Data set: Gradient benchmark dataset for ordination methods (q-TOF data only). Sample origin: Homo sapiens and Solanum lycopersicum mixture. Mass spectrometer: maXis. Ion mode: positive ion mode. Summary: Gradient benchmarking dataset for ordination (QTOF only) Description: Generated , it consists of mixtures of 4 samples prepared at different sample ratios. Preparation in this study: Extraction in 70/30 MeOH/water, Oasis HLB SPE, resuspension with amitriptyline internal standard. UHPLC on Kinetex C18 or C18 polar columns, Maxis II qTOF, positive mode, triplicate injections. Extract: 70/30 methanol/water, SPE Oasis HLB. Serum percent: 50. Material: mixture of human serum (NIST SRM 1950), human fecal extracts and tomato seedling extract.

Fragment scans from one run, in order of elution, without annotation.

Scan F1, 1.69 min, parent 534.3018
S (above 40% of base peak): m/z 527.7646
M (10-40%): m/z 112.0747	414.3347	415.3372	528.2665
W (below 10%): m/z 84.0807	97.0247	115.0365	124.1087	145.0379	145.0521	147.1161	159.1188	161.1299	253.1996	255.2114	271.2067	457.7167	461.7470	479.1319	528.1901	528.7592

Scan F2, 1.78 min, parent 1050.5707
S (above 40% of base peak): m/z 1032.5353	1033.5371
M (10-40%): m/z 1034.5424
W (below 10%): m/z 576.3762	622.0236	1033.4125	1035.5458

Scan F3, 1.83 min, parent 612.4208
S (above 40% of base peak): m/z 255.2142	576.3893	577.3930
M (10-40%): m/z 435.2683	594.3908
W (below 10%): m/z 85.0307	149.0964	255.1543	256.2198	273.2287	319.0418	323.1208	326.1446	436.2826	547.3640	595.4103

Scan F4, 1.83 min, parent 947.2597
S (above 40% of base peak): m/z 207.0645	303.0501
M (10-40%): m/z 275.0892	304.0573	321.0979	479.0988	507.0931	603.1104	621.1307	639.1293
W (below 10%): m/z 219.0656	322.1038	479.0656	502.1434	508.0990	519.0217	575.1193	604.1075	622.0314	622.1251	639.0671	640.1426

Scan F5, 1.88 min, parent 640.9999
S (above 40% of base peak): m/z 602.0237
M (10-40%): m/z 582.0175	603.0234
W (below 10%): m/z 232.0156	339.2222	393.9637	422.2562	439.9818	456.0055	477.9952	519.9924	540.0594	542.0094	583.0053	601.9664	603.9861	617.9660	622.0361	637.9645

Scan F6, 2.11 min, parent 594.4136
S (above 40% of base peak): m/z 162.1285	576.3854
M (10-40%): m/z 140.1053	147.1183	161.1309	163.1110	255.2115	558.3804	577.3913
W (below 10%): m/z 113.0882	131.0854	145.1048	150.1255	215.1793	253.1938	272.2025	322.9255	559.3629	560.3835	576.2974	578.3987	592.3737

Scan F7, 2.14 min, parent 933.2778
S (above 40% of base peak): m/z 207.0653	287.0536
M (10-40%): m/z 275.0883	288.0620	321.0992
W (below 10%): m/z 145.0506	175.0392	208.0728	209.0675	215.0707	290.0600	339.1009	504.1617

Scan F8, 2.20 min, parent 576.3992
S (above 40% of base peak): m/z 253.1964	558.3898
M (10-40%): m/z 109.1010	114.0938	147.1183	157.0998	163.1051	199.1503	202.1102	211.1205	254.2027	256.2158	271.2037	339.2234	396.3228	409.2224	414.3369	559.3664	574.3872

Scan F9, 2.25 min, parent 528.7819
S (above 40% of base peak): m/z 528.7742
M (10-40%): m/z 161.1329	255.2125	416.3481	457.2061	519.7669
W (below 10%): m/z 105.0694	145.0486	147.1171	159.1136	162.1357	163.0626	256.2170	329.0788	347.1005	398.3362	417.3524	457.7017	463.2530	479.1379	520.2605	520.7777

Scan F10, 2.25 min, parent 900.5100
S (above 40% of base peak): m/z 127.0366	145.0473	255.2160	256.2162	273.2137	287.0531	303.0564	415.3201	770.5657

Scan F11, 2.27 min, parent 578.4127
S (above 40% of base peak): m/z 578.4062
M (10-40%): m/z 255.2117	560.3942
W (below 10%): m/z 114.0905	124.1097	126.1267	127.0383	135.1190	145.1025	147.1162	159.1171	161.1333	162.1374	173.1311	256.2162	273.2233	274.2253	435.2757	436.2790	561.4031	562.4021	576.3883

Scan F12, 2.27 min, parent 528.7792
S (above 40% of base peak): m/z 528.7739
M (10-40%): m/z 145.0488	161.1326	255.2113	273.2211	416.3511	417.3568	457.2029	479.1353
W (below 10%): m/z 95.0484	105.0694	115.0392	124.1112	126.1269	127.0363	133.0488	173.1289	256.2199	416.2970	480.1415	519.7652	520.2708

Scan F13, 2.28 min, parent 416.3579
S (above 40% of base peak): m/z 161.1317	416.3537
M (10-40%): m/z 255.2117	273.2220	398.3535	399.3400	414.3341
W (below 10%): m/z 114.0890	124.1090	125.1158	126.1249	127.1139	133.0967	145.0992	147.1155	159.1184	162.1358	173.1385	199.1533	256.2136	274.2317	339.1986

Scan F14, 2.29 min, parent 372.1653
S (above 40% of base peak): m/z 148.0490	176.0818
M (10-40%): m/z 148.0864	372.1612
W (below 10%): m/z 133.0763	149.0533	166.0415	177.0880	209.0830	237.1159	247.9356	254.9216	311.9508	313.9426	355.9555

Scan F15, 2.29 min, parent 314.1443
S (above 40% of base peak): m/z 121.0622	145.0284	177.0556
M (10-40%): m/z 117.0329	149.0581	178.0579
W (below 10%): m/z 89.0527	93.0605	95.0864	103.0536	104.0585	146.0287	146.0588	161.1299	162.0325	210.0827	254.8873	303.1911

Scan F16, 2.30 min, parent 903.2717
S (above 40% of base peak): m/z 287.0551
M (10-40%): m/z 167.0335	177.0541	288.0599	291.0866	900.4995	901.4896
W (below 10%): m/z 97.0331	167.0077	177.0189	178.0562	179.0569	217.0859	245.0801	309.1009	514.4269	595.1575	622.0331

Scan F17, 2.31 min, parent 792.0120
S (above 40% of base peak): m/z 110.0701	263.1396
M (10-40%): m/z 155.0807	264.1415	310.1379	311.1384	464.2182
W (below 10%): m/z 213.0863	273.1360	283.1407	350.1479	372.1673	382.1868	421.1827	443.2013	492.2189	493.2260	527.7464	577.2705	577.7741	655.2850	705.3361

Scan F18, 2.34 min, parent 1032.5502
S (above 40% of base peak): m/z 1032.5352
W (below 10%): m/z 115.0388	127.0354	145.0482	163.0594	241.0807	255.2092	273.2191	274.2307	295.1081	325.1158	396.3240	414.3004	414.3408	415.3341	559.9371	576.3787	577.4052	622.0374	1028.5127	1029.5090	1030.4998

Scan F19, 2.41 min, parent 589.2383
S (above 40% of base peak): m/z 136.1108	255.2106	306.1103	570.3801
M (10-40%): m/z 134.0959	140.1079	161.1344	253.1950	307.1103	435.2692	571.3795	572.3849	574.3748
W (below 10%): m/z 107.0903	137.1049	145.0971	147.1155	199.1458	256.2138	273.2207	475.9944	558.0203

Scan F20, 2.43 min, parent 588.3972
S (above 40% of base peak): m/z 306.1098	570.3776	571.3815	588.3901
M (10-40%): m/z 134.0943	136.1118	255.2101	307.1155	558.0168
W (below 10%): m/z 135.1019	137.1179	140.1080	161.1335	177.0500	227.1824	256.2207	306.0183	329.9627	413.9513	476.0033	559.0061	572.3898

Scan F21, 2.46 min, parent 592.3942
S (above 40% of base peak): m/z 255.2109
M (10-40%): m/z 140.1057	147.1127	161.1337	256.2149	273.2225	435.2781	436.2791	574.3787	575.3766
W (below 10%): m/z 135.1225	141.1098	145.0464	148.1201	173.1314	214.1651	257.2274	271.2074	274.2249	412.3108	571.3693	592.3950

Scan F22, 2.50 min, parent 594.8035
S (above 40% of base peak): m/z 140.1055	255.2089
M (10-40%): m/z 147.1131	159.1191	161.1294	186.1323	256.2111	273.2247	435.2735	574.3727	575.3720	592.3809	594.7947
W (below 10%): m/z 85.0278	119.0853	428.8086	436.2805	546.3712	547.3829	576.3909	577.3948	578.4222

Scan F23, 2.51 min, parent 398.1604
S (above 40% of base peak): m/z 253.0803	279.0955
M (10-40%): m/z 210.0362	221.1078	254.0818	398.1546
W (below 10%): m/z 115.9586	133.9695	146.0826	151.9832	172.0964	211.0374	222.1096	247.1193	255.0723	280.0977	281.1001	337.2085	339.2186	393.9792

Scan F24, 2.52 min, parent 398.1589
S (above 40% of base peak): m/z 253.0795
M (10-40%): m/z 172.0959	210.0370	221.1079	254.0825	279.0958
W (below 10%): m/z 115.9608	133.9698	146.0800	151.9801	211.0404	222.1103	247.1229	255.0771	280.0988	281.0944

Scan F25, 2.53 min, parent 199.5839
S (above 40% of base peak): m/z 139.0529	177.0574	178.0617	183.0272	196.0739
M (10-40%): m/z 88.9533	113.1067	140.0498	169.0635	177.0417	184.0242	194.0811	198.0400

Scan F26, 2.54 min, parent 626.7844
S (above 40% of base peak): m/z 624.0346
M (10-40%): m/z 623.0334	625.0320
W (below 10%): m/z 291.9402	351.9685	393.9720	395.9808	413.9667	415.9746	457.9838	475.9875	477.0045	477.9937	479.0029	480.0030	540.0038	541.0088	542.0117	560.0236	622.0300	623.9006	623.9404

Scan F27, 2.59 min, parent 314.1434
S (above 40% of base peak): m/z 121.0626	145.0273	177.0544
M (10-40%): m/z 117.0319	146.0315	149.0592	178.0571
W (below 10%): m/z 89.0373	91.0532	93.0701	103.0519	118.0361	119.0465	122.0675	134.0343	147.0449	179.0617	186.0553	194.0810

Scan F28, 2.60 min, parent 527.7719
S (above 40% of base peak): m/z 527.7652
M (10-40%): m/z 124.1110	157.1012	414.3403	479.1349
W (below 10%): m/z 85.0288	94.0669	95.0487	126.1295	127.0277	145.0445	148.1209	159.1176	161.1295	253.1996	321.2132	329.0959	397.3219	415.3354	455.1930	509.1441	519.2562

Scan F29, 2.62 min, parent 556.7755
S (above 40% of base peak): m/z 526.7574	527.2596
M (10-40%): m/z 131.0852	149.0950	157.1004	163.1120	253.1958	412.3199	456.1975	456.7002	517.7501	518.2491	527.7588
W (below 10%): m/z 127.0394	145.0498	145.1010	254.2008	271.2065	457.2011	472.3411	479.1349	512.2404

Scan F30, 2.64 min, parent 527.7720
S (above 40% of base peak): m/z 527.7645
M (10-40%): m/z 518.7593
W (below 10%): m/z 124.1111	126.1270	127.0384	145.0488	147.1159	157.1010	159.1168	253.1955	254.1980	414.3370	415.3401	446.7378	452.7389	456.1989	456.7014	461.7430	462.2455	479.1382	519.2593	519.7603

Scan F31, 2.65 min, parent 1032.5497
S (above 40% of base peak): m/z 1032.5359
M (10-40%): m/z 414.3370
W (below 10%): m/z 115.0381	145.0495	163.0598	253.1952	254.1987	271.2068	295.1032	325.1133	396.3259	397.3294	415.3404	576.3892	577.3944	870.4812	900.4948	1014.5268

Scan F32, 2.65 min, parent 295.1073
S (above 40% of base peak): m/z 85.0279	97.0276	115.0379
M (10-40%): m/z 109.0278	127.0380
W (below 10%): m/z 98.0301	103.0352	116.0397	117.0719	128.0410	133.0458	139.0325	145.0483	146.0535	148.9918	163.0244	187.0553	193.0455	211.0551

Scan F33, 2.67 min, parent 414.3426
S (above 40% of base peak): m/z 414.3372
M (10-40%): m/z 253.1952	271.2056	396.3266
W (below 10%): m/z 109.1005	114.0910	121.1008	124.1108	126.1265	133.0998	145.1008	147.1164	157.1003	159.1159	161.1305	171.1150	175.1122	197.1326	211.1465	254.1990	272.2091	397.3279

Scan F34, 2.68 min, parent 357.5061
S (above 40% of base peak): m/z 219.0171	237.0284	279.0399
M (10-40%): m/z 98.9738	105.0690	133.1010	145.1022	146.9950	147.1160	148.1200	157.1006	158.9950	159.1165	177.0066	182.0316	189.0054	201.0061	229.1975	253.1940	261.0258	315.0385	345.0500

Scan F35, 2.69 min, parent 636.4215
S (above 40% of base peak): m/z 255.2111	435.2751	576.3887
M (10-40%): m/z 149.0959	256.2159	436.2772	547.3616	577.3937	618.3983
W (below 10%): m/z 131.0874	145.1027	147.1155	161.1322	163.1110	253.1916	273.2208	414.3317	527.7664	548.3643	558.3761	574.3777	578.3991

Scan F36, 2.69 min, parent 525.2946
S (above 40% of base peak): m/z 253.1943	414.3377	456.1972	518.7609
M (10-40%): m/z 97.0270	115.0397	124.1117	126.1260	127.0363	145.0496	145.1002	157.1005	159.1145	254.1995	271.2018	396.3242	415.3394	456.6981	479.1368	519.2596
W (below 10%): m/z 457.2002	461.7378

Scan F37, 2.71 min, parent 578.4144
S (above 40% of base peak): m/z 576.3895
M (10-40%): m/z 161.1321	253.1957	255.2110	558.3804	560.3939
W (below 10%): m/z 114.0911	126.1269	133.0997	145.1003	147.1157	157.1008	159.1174	173.1315	254.1980	256.2136	271.2050	273.2222	433.2599	435.2756	559.3822	561.3967

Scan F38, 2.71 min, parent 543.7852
S (above 40% of base peak): m/z 543.7777
M (10-40%): m/z 145.0486	161.1313	255.2117	273.2190	414.3367	416.3530	472.2148	474.3577	534.7736
W (below 10%): m/z 126.1273	127.0376	147.1174	149.0954	385.3110	415.3398	417.3565	435.2737	472.7138	475.3608	509.1481	535.2725

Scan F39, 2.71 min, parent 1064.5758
S (above 40% of base peak): m/z 1064.5626
M (10-40%): m/z 416.3519	1032.5402	1034.5527
W (below 10%): m/z 114.0912	127.0392	145.0482	163.0599	255.2129	273.2239	325.1090	398.3428	414.3400	415.3412	417.3568	418.3574	435.2775	578.4073	579.4100	1033.5404	1035.5500	1036.5544

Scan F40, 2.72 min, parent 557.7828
S (above 40% of base peak): m/z 457.2073	527.7648	528.2663
M (10-40%): m/z 457.7088	519.2558	528.7674	557.7746
W (below 10%): m/z 131.0848	145.0490	149.0958	161.1322	163.1113	255.2114	414.3369	458.2103	474.3586	479.1384	513.2518	518.7595	519.7566	529.2687	548.7693

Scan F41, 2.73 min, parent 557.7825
S (above 40% of base peak): m/z 457.2075	527.7651	528.2664
M (10-40%): m/z 149.0957	161.1324	457.7091	519.2560	528.7688	557.7753
W (below 10%): m/z 131.0849	145.0491	163.1114	255.2111	414.3366	458.2102	474.3581	513.2515	513.7538	518.7601	519.7571	529.2697	548.7701

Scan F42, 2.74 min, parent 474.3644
S (above 40% of base peak): m/z 273.2218	414.3369
M (10-40%): m/z 149.0960	161.1321	163.1115	255.2114	274.2246	385.3103	396.3270	415.3405	456.3477	474.3585
W (below 10%): m/z 131.0845	140.1062	145.1021	147.1170	162.1327	256.2150	386.3130	397.3239	416.3445	457.3547

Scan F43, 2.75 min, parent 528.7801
S (above 40% of base peak): m/z 528.7725
M (10-40%): m/z 519.7668
W (below 10%): m/z 97.0274	124.1109	126.1265	127.0381	145.0492	147.1160	161.1322	255.2110	358.1725	416.3528	417.3557	447.7461	457.2068	457.7092	458.2084	462.7512	463.2517	479.1384	520.2667	520.7678

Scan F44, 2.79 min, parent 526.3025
S (above 40% of base peak): m/z 416.3529	457.2072	519.7682	520.2667
M (10-40%): m/z 97.0274	115.0386	126.1266	127.0383	145.0491	147.1163	161.1319	255.2109	358.1728	417.3563	457.7091	462.7518	479.1382	520.7671
W (below 10%): m/z 85.0273	273.2219	447.7458	453.7474

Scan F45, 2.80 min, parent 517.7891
S (above 40% of base peak): m/z 416.3526
M (10-40%): m/z 145.0491	255.2109	417.3561
W (below 10%): m/z 85.0268	97.0273	115.0383	127.0377	133.0498	147.1169	161.1324	163.0585	256.2149	273.2219	398.3416	418.3592

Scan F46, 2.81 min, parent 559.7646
S (above 40% of base peak): m/z 363.0603	416.3525	457.2057	457.7063	527.7656	528.2661	528.7694
M (10-40%): m/z 149.0961	161.1320	163.1132	237.0290	255.2077	326.6917	381.0713	389.7062	458.2087	470.7371	519.2531	529.2636	536.7578	537.2584	557.7730

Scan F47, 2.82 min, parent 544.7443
S (above 40% of base peak): m/z 275.9928	416.3518
M (10-40%): m/z 85.0285	161.1329	187.9755	255.2114	273.2206	276.9988	287.9913	378.0228	379.0344	414.3360	417.3540	474.3589
W (below 10%): m/z 145.0483	147.1151	149.0939	215.9743	234.9910	288.9994	398.3450	435.2751

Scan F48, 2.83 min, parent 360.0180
S (above 40% of base peak): m/z 161.1312	201.0073	219.0173	237.0296	255.2104	279.0381
M (10-40%): m/z 97.0281	98.9756	105.0696	107.0851	133.1008	145.1012	147.1177	158.9933	163.1471	173.1316	177.0077	182.0358	189.0066	256.2141	261.0289	285.0319

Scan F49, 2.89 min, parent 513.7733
S (above 40% of base peak): m/z 513.7670
M (10-40%): m/z 161.1305	255.2108	416.3537	442.2014	504.7627
W (below 10%): m/z 97.0272	107.0867	114.0874	115.0372	126.1269	127.0410	145.1013	159.1170	162.1373	211.0645	256.2144	417.3524	442.7067	447.7452	449.1300	505.2571

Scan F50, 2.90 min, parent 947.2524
S (above 40% of base peak): m/z 207.0658	639.1339
M (10-40%): m/z 261.0744	273.0405	301.0359	303.0841	479.0986	485.0772	621.1199	640.1408
W (below 10%): m/z 167.0710	208.0683	251.0948	353.0258	371.0363	397.0554	467.0603	507.0883	508.0915	603.1151	622.1401	641.1411

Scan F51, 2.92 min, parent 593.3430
S (above 40% of base peak): m/z 343.1664	344.1732
M (10-40%): m/z 255.2076	345.1760	468.2469	469.2605	593.3347
W (below 10%): m/z 107.0856	123.1153	161.1346	182.0526	200.1209	271.1418	285.1547	331.1640	344.0588	346.1788	416.3416	470.2635	576.3964

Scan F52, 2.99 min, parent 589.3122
S (above 40% of base peak): m/z 343.1658
M (10-40%): m/z 344.1675
W (below 10%): m/z 157.1036	465.2180	466.2187	467.2329	558.0104	572.4052	586.0502	587.3214

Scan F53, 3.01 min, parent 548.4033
S (above 40% of base peak): m/z 548.3954
M (10-40%): m/z 255.2140	530.3840
W (below 10%): m/z 124.1071	125.1126	126.1233	127.1098	145.1035	147.1152	161.1335	173.1303	213.1662	256.2177	267.2100	273.2202	274.2269	405.2660	406.2697	416.3607	530.3129	531.3896	532.3859

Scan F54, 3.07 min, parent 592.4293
S (above 40% of base peak): m/z 592.4220
M (10-40%): m/z 255.2112
W (below 10%): m/z 95.0829	107.0849	119.0824	121.0994	128.1023	138.1270	139.1371	140.1413	145.1017	147.1163	159.1156	160.1201	161.1332	165.1255	213.1657	256.2170	435.2832	574.4073	575.4134	576.4036

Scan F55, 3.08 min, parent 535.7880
S (above 40% of base peak): m/z 161.1312	255.2108	430.3679	526.7731	527.2709
M (10-40%): m/z 95.0477	97.0253	123.1144	133.0702	138.1253	140.1428	145.1006	173.1299	185.1267	186.1345	227.1069	256.2199	453.1282	457.2047	472.1768	479.1304	489.1828

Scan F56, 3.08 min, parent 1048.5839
S (above 40% of base peak): m/z 140.1414	145.0480	255.2068	259.0807	273.2205	304.0506	412.3570	430.3668	622.0408	960.1411	1031.5554	1031.6144

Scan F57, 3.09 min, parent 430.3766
S (above 40% of base peak): m/z 161.1279	255.2126	273.2204	412.3596
M (10-40%): m/z 140.1439	145.0959	253.1882	410.2947	412.2792	413.3588

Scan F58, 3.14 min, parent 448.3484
S (above 40% of base peak): m/z 173.1310	287.2018	305.2092	430.3343
M (10-40%): m/z 107.0842	119.0854	124.1118	126.1277	133.0974	147.1186	148.1183	159.1161	161.1297	179.1051	186.1412	195.1232	227.1808	231.1380	251.1793	288.2068	431.3317	432.3350

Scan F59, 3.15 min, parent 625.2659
S (above 40% of base peak): m/z 622.0281
M (10-40%): m/z 540.0058	623.0304
W (below 10%): m/z 331.9544	393.9707	415.9730	455.9863	475.9955	477.9894	541.0096	558.0151

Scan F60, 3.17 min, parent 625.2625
S (above 40% of base peak): m/z 622.0292
M (10-40%): m/z 540.0068	623.0324
W (below 10%): m/z 201.0546	323.0916	331.9522	351.9601	393.9710	413.9781	415.9726	455.9879	460.1752	475.9942	477.9903	541.0118	558.0173

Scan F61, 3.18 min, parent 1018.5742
S (above 40% of base peak): m/z 416.3621
M (10-40%): m/z 273.2200

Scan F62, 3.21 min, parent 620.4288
S (above 40% of base peak): m/z 477.9897	540.0063
M (10-40%): m/z 331.9545	393.9714	413.9762	415.9743	455.9876	475.9927	558.0175
W (below 10%): m/z 287.9488	289.9431	290.9258	291.9394	329.9585	351.9602	353.9560	373.9648	395.9615	457.9807	478.9896	541.0104	559.0179

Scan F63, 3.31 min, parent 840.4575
S (above 40% of base peak): m/z 840.4493
W (below 10%): m/z 142.1247	261.0372	634.2083
